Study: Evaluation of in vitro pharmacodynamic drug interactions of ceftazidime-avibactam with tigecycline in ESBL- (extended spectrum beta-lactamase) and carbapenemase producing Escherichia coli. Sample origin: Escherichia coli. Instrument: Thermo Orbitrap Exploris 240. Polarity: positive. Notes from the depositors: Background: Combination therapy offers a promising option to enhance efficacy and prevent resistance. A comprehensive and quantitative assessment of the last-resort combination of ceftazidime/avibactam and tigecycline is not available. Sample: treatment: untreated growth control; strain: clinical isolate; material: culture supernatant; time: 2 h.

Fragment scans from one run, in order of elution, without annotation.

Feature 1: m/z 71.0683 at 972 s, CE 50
71.0684/100%
55.0544/7%

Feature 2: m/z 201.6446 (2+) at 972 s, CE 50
86.0964/100%
228.4290/54%
228.4046/52%
132.1022/40%
79.9498/30%
58.0649/29%
94.2228/29%
102.9706/27%
91.6669/26%
158.1804/26%

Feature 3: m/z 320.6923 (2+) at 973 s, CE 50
84.0808/100%
110.0712/68%
228.4189/58%
129.1026/30%
178.1350/18%
78.4729/16%
223.1547/15%
94.4415/15%
110.9253/15%
140.6952/14%

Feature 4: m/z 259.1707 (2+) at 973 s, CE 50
84.0806/100%
86.0965/22%
84.0444/20%
228.4227/15%
129.1025/14%
102.0551/9%
471.2794/8%
130.0514/8%
66.5138/7%
240.3613/7%

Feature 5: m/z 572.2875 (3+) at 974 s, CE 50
228.4055/100%
228.4362/40%
254.7875/20%

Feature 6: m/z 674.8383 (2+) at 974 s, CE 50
674.8374/100%
228.4330/28%
228.4011/27%
197.1040/23%
171.0765/18%
268.1293/15%
868.4187/15%
143.0814/14%
610.8117/13%
417.4827/11%

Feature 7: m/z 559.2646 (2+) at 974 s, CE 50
228.4308/100%
228.3978/60%
129.1026/30%

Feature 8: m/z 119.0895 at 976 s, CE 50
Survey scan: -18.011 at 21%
73.0843/100%
49.7447/34%
68.7578/29%
93.0933/28%
54.5904/27%
66.1201/26%

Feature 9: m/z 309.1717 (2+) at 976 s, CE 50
84.0807/100%
129.1019/51%
70.0654/17%
228.4311/13%
432.2250/11%
102.0554/10%
153.1642/9%
108.2817/9%
235.3521/8%
134.5532/8%

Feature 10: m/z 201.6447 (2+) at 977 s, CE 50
72.0807/100%
228.4317/52%
84.0806/51%
70.0651/47%
228.3998/37%
175.1188/21%
55.0541/17%
268.0815/16%
60.2670/15%
129.8687/13%

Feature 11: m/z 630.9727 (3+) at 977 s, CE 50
228.4125/100%
717.0227/25%
501.1614/22%
727.7593/21%

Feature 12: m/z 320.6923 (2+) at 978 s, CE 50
84.0807/100%
110.0715/75%
129.1021/21%
223.1567/17%
228.4289/15%
128.5346/11%
83.0602/11%
178.1328/10%
68.8315/10%
617.2527/10%

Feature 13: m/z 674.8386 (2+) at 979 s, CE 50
674.8391/100%
228.4215/30%
171.0764/25%
143.0822/23%
197.1034/22%
610.8100/15%
264.1555/14%
868.4362/14%
814.0312/14%
983.9548/11%

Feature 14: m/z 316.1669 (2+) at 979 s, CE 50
70.0651/100%
228.4282/31%
228.4035/27%
158.0923/23%
331.7901/22%
271.6737/20%
97.8112/20%
170.5163/19%
288.4190/19%
82.9086/18%

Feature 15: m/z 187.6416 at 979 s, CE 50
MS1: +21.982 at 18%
84.0805/100%
72.0809/52%
70.0652/48%
57.9905/18%

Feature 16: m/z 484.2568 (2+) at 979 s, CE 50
228.4171/100%
395.7817/6%
438.6347/5%
626.5640/5%
161.9985/5%
377.3333/5%
380.9497/4%

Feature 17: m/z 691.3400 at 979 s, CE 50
228.4020/100%
228.4344/86%
163.3353/22%
159.0496/22%
130.3658/20%
117.0212/19%
91.2833/18%

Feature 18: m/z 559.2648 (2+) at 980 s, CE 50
228.4097/100%
422.4502/9%
803.2184/9%
141.8732/9%
377.7554/8%
262.4184/8%
176.9236/8%
259.1550/8%

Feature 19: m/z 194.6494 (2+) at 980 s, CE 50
228.4287/100%
84.0804/69%
228.3969/35%
86.0964/10%
146.1335/10%
260.8111/9%
170.3539/9%
82.9261/8%
70.0648/8%
73.2410/8%

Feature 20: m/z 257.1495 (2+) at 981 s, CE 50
98.0962/100%
228.4312/33%
84.0808/30%
98.0602/29%
70.0651/20%
228.3992/14%
139.0869/10%
126.0553/8%
362.3320/8%
121.6102/7%

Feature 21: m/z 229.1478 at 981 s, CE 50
70.0650/100%
84.0806/8%
86.0964/1%

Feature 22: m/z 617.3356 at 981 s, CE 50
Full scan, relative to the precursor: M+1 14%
70.0652/100%
84.0809/97%
617.3378/74%
129.1024/67%
68.9635/33%
201.2581/33%
308.8444/30%

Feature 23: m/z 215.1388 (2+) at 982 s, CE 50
70.0650/100%
215.1392/4%
228.4219/3%
116.0709/2%
72.0809/2%
187.1231/1%

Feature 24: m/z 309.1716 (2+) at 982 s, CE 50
84.0807/100%
129.1022/67%
228.4176/52%
70.0651/16%
432.2226/15%
102.0552/12%
344.1577/10%
116.0710/10%
151.7029/8%
90.5952/8%

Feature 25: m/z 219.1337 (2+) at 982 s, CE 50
74.0599/100%
86.0965/55%
60.0444/51%
72.0809/41%
84.0809/39%
228.4124/34%
132.1012/28%
56.0493/19%
173.1289/17%
279.4012/16%

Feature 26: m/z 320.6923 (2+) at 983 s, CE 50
84.0806/100%
110.0713/86%
228.4175/38%
129.1028/35%
178.1342/19%
223.1551/15%
289.0766/15%
265.9561/14%
276.6711/13%
545.2822/12%

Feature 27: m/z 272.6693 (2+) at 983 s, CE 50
70.0651/100%
228.4098/74%
84.0807/43%
60.0556/40%
72.0808/35%
112.0869/19%
60.0442/18%
197.1044/15%
447.2462/13%
321.5152/12%

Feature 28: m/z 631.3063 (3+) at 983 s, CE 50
228.4181/100%
1811.9645/27%
485.2837/26%
1103.2744/26%
1518.8838/22%
1059.7996/22%
340.4718/21%
228.3550/19%

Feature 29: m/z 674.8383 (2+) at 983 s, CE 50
228.4241/100%
674.8384/67%
171.0773/13%
154.5616/12%
197.1019/11%
162.4556/11%

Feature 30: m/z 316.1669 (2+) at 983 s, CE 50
228.4060/100%
70.0649/81%
228.4378/40%
72.0808/31%
158.0926/27%
115.0870/21%
175.1198/19%
131.7835/17%
108.1551/17%
278.5927/17%
